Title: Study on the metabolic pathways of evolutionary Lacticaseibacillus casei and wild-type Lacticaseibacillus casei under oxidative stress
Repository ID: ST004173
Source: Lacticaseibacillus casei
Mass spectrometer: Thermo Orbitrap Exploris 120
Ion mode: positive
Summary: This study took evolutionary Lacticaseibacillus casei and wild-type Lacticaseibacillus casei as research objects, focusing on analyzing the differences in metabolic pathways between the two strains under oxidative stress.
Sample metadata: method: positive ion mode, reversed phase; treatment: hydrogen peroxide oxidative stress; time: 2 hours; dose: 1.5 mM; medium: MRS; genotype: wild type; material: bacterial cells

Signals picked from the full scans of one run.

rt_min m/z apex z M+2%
3.12 867.901 2.5e6 2 -
3.13 444.222 8.9e6 2 -
3.13 376.187 8.7e6 1 -
3.13 384.772 8.4e6 2 -
3.13 584.268 6.5e6 1 -
3.13 657.327 5.2e6 2 -
3.13 439.224 3.9e6 2 -
3.13 295.165 3.4e6 - -
3.13 396.177 2.7e6 - -
3.13 405.198 2.5e6 - -
3.13 215.655 6.1e6 2 -
3.13 244.657 4.0e6 - -
3.13 669.357 3.8e6 1 -
3.13 316.187 3.6e6 - -
3.13 184.618 2.8e6 - -
3.13 260.197 2.8e6 - -
3.13 419.210 2.7e6 - -
3.13 447.227 2.7e6 1 -
3.13 240.654 2.2e6 - -
3.13 465.736 2.1e6 - -
3.13 433.209 1.3e7 1 -
3.13 304.187 9.0e6 - -
3.13 332.182 7.6e6 1 -
3.13 290.171 7.0e6 - -
3.13 528.278 6.7e6 1 -
3.13 206.095 6.5e6 - -
3.13 927.782 4.5e6 3 -
3.13 171.113 3.7e6 - -
3.13 170.060 3.1e6 - -
3.13 506.297 3.0e6 - -
3.13 159.092 2.9e6 - -
3.13 834.394 2.7e6 3 -
3.13 374.228 2.4e6 - -
3.13 485.250 2.2e6 - -
3.13 703.655 2.2e6 3 -
3.13 132.081 2.1e6 - -
3.14 322.176 1.2e7 1 -
3.14 795.707 5.4e6 3 -
3.14 409.187 4.2e6 1 -
3.14 144.081 2.9e6 - -
3.14 130.065 2.8e6 - -
3.14 189.068 2.6e6 - -
3.14 512.283 4.5e6 2 -
3.14 512.241 2.9e6 3 -
3.14 336.155 2.5e6 - -
3.15 616.294 6.4e6 1 -
3.15 945.438 5.2e6 2 -
3.15 677.326 4.9e6 2 -
3.15 237.123 4.7e6 - -
3.15 710.862 4.6e6 2 -
3.15 375.223 3.7e6 - -
3.15 263.173 3.4e6 2 -
3.15 242.509 3.0e6 - -
3.15 316.197 2.9e6 - -
3.15 380.182 2.8e6 - -
3.15 267.134 2.7e6 - -
3.15 344.228 2.5e6 - -
3.15 738.379 2.3e6 - -
3.15 223.652 2.0e6 - -
3.15 378.182 1.4e7 2 -
3.15 343.198 1.2e7 1 -
3.15 318.166 7.1e6 - -
3.15 201.045 6.6e6 - -
3.15 253.118 6.2e6 - -
3.15 251.665 4.4e6 2 -
3.15 777.367 4.0e6 2 -
3.15 746.855 3.4e6 2 -
3.15 684.273 3.3e6 1 -
3.15 242.150 3.2e6 - -
3.15 366.200 3.1e6 - -
3.15 480.199 2.6e6 - -
3.15 314.207 2.4e6 - -
3.15 451.240 2.2e6 - -
3.15 514.782 2.2e6 - -
3.16 428.250 1.3e7 1 -
3.16 755.357 1.3e7 1 14
3.16 420.240 3.7e6 2 -
3.16 463.712 2.9e6 - -
3.16 203.042 2.6e6 - -
3.16 646.292 2.2e6 2 -
3.16 567.289 2.1e6 2 -
3.16 292.656 2.0e6 - -
3.16 718.345 2.0e6 - -
3.16 584.304 1.4e7 1 -
3.16 764.363 6.2e6 - -
3.16 674.800 5.0e6 2 -
3.16 208.647 4.5e6 - -
3.16 942.913 4.0e6 2 -
3.16 472.277 3.7e6 - -
3.16 461.261 3.1e6 - -
3.16 759.370 2.3e6 - -
3.16 663.321 2.2e6 - -
3.16 385.206 2.1e6 - -
3.17 594.244 1.1e7 1 -
3.17 540.794 1.0e7 2 -
3.17 484.246 8.9e6 2 -
3.17 411.235 8.2e6 2 -
3.17 390.187 5.7e6 - -
3.17 514.281 3.6e6 1 -
3.17 338.135 3.3e6 - -
